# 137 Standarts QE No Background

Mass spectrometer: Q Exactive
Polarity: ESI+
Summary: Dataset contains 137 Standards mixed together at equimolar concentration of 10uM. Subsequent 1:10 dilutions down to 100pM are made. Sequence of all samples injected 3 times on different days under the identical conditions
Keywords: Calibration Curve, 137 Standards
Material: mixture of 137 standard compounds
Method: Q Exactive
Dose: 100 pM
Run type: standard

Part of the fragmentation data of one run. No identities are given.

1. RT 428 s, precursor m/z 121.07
93.070=1000 91.055=136 79.055=86
77.039=52

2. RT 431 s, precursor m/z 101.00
83.050=1000 89.002=281 98.008=50

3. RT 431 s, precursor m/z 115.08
97.065=1000 79.055=82 93.918=47
97.029=46

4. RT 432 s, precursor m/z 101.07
83.050=1000 101.071=360 89.002=123
98.008=77 90.001=34

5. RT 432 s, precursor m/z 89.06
87.005=1000 77.999=245 75.497=46
86.506=44

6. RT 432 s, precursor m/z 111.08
88.005=1000 97.010=346 111.081=292
93.070=92 91.055=46

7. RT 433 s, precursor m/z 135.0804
107.086=1000 135.081=964 107.049=641
79.055=502 93.070=414 95.050=362
91.055=77 89.060=68

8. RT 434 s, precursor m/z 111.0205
88.005=1000 97.010=342 93.070=66
78.999=54 87.005=34 91.055=33

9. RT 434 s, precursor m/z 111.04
88.005=1000 97.010=375 93.070=82
78.999=46 91.055=35

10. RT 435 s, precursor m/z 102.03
79.019=1000 84.053=154 91.001=106

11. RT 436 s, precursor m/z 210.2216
85.102=1000 168.077=290

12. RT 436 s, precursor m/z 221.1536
193.159=1000 111.081=709 137.096=560
165.091=458 175.148=433 221.154=388
153.091=361 109.102=312 121.065=275
107.086=232 133.101=187 95.086=185
151.111=138 119.086=82 123.117=80
135.117=80 123.081=80 83.086=79
121.102=71 81.070=69 206.162=66
203.180=65

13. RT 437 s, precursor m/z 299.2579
95.086=1000 83.086=964 97.102=884
109.102=825 81.071=754 99.081=611
111.117=519 123.117=318 147.117=317
137.133=248 161.132=240 85.102=235
135.117=232 133.101=224 127.112=220
121.101=216 263.238=202 113.096=139
107.086=136 245.227=120 235.243=115
149.133=108

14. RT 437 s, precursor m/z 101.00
83.050=1000 89.002=285 98.008=157
84.089=43 90.001=36

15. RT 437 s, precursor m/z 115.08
97.065=1000 87.044=39 82.926=38
84.906=35 93.112=34

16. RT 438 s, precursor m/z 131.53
88.005=1000 97.010=371 121.966=367
115.964=294 86.097=206 90.904=194
80.940=46 103.956=44

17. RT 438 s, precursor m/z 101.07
83.050=1000 101.071=458 89.002=193
98.008=87 90.001=49 83.086=33
84.089=32

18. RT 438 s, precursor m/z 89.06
87.005=1000 77.999=281

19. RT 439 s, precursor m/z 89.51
87.005=1000 77.999=276

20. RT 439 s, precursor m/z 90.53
88.005=1000 84.946=75 79.000=42
79.019=38

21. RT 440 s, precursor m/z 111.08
88.005=1000 97.010=329 111.081=209
93.070=86 78.999=44 91.055=44

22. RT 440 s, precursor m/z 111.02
88.005=1000 97.010=354 93.070=66
79.000=39

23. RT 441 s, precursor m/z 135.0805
135.081=1000 107.049=772 107.086=745
95.050=526 93.070=380 79.055=252
89.060=119 105.045=79 79.870=69

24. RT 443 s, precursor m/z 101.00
83.050=1000 89.002=347 98.008=72
84.090=36 90.001=33

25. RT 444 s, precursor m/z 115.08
97.065=1000 79.055=66 91.948=49

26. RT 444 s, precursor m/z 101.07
83.050=1000 101.071=449 89.003=286
98.008=97 90.001=87 84.090=35

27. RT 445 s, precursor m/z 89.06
87.005=1000 77.999=278 86.506=51
75.497=39

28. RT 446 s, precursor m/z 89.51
87.005=1000 77.999=242

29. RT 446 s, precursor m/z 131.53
88.005=1000 97.010=378 115.964=213
121.966=208 79.000=75 86.097=69
100.014=32 116.972=31

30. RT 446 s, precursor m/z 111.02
88.005=1000 97.010=321 93.070=71
78.999=45 83.050=38

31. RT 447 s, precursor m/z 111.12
88.005=1000 97.010=392 93.070=63
79.000=62 91.055=31

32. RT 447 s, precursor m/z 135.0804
107.086=1000 135.081=811 107.049=744
95.050=429 93.070=299 79.055=179
110.849=67

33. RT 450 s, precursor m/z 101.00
83.050=1000 89.002=382 98.008=141
90.001=89

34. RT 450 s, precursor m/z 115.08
97.065=1000 79.055=166 97.030=48

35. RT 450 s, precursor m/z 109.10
109.101=1000 81.070=394 86.007=260
81.034=88 79.055=62

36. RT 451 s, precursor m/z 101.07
83.050=1000 101.071=591 89.003=328
90.001=104 98.008=54 83.086=30

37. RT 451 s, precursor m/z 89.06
87.005=1000 77.999=216

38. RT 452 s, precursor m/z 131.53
88.005=1000 97.010=308 115.964=163
121.966=140 116.972=55 90.904=45

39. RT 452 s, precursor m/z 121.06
93.070=1000 91.055=320 85.114=60

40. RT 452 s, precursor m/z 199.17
111.117=1000 100.076=820 83.086=234

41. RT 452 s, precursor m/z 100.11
89.003=1000 83.086=965 100.113=405
98.008=317 88.005=291 97.010=123
82.074=50

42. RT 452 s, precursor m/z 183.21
105.034=1000 113.964=126 155.975=83
141.958=71 85.102=68 177.956=35

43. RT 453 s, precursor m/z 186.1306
163.115=1000 145.105=318 93.037=166
79.022=155 130.123=132 95.016=107
75.027=107 75.109=77 155.102=77

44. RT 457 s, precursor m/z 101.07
83.050=1000 101.071=840 89.003=357
98.008=179 90.001=144 84.089=53

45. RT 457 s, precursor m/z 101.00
83.050=1000 89.002=541 98.008=133
84.090=37 90.001=35 99.007=32

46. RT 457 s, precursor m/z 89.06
87.005=1000 77.999=268

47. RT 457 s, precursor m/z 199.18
199.180=1000 111.117=753 100.076=610
83.086=71

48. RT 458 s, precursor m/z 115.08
97.065=1000 111.042=41 82.904=35

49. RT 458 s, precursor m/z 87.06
79.184=1000

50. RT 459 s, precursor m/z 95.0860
95.086=1000 93.070=142

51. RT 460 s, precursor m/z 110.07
87.005=1000 77.999=243 110.072=195
96.010=72 85.007=56

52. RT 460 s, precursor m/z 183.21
105.034=1000 113.964=110 155.974=74
85.102=55 141.959=48 177.957=44

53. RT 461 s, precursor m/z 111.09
88.005=1000 97.010=353 111.092=130
93.070=54 79.000=50

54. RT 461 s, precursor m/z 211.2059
95.086=1000 81.070=493 85.102=466
109.101=432 97.102=152 83.086=150
123.117=60 142.061=42 165.091=42
85.945=35

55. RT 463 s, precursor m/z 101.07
83.050=1000 101.071=598 89.002=248
90.001=51 98.008=32

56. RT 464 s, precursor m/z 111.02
88.005=1000 97.010=350 79.000=43
93.070=42

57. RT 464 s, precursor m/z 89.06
87.005=1000 77.999=207

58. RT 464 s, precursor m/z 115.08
97.065=1000

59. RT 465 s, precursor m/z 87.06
80.466=1000 76.325=888

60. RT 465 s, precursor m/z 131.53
88.005=1000 97.010=443 115.964=221
121.966=82 79.000=71 116.972=42
87.005=36 86.097=34
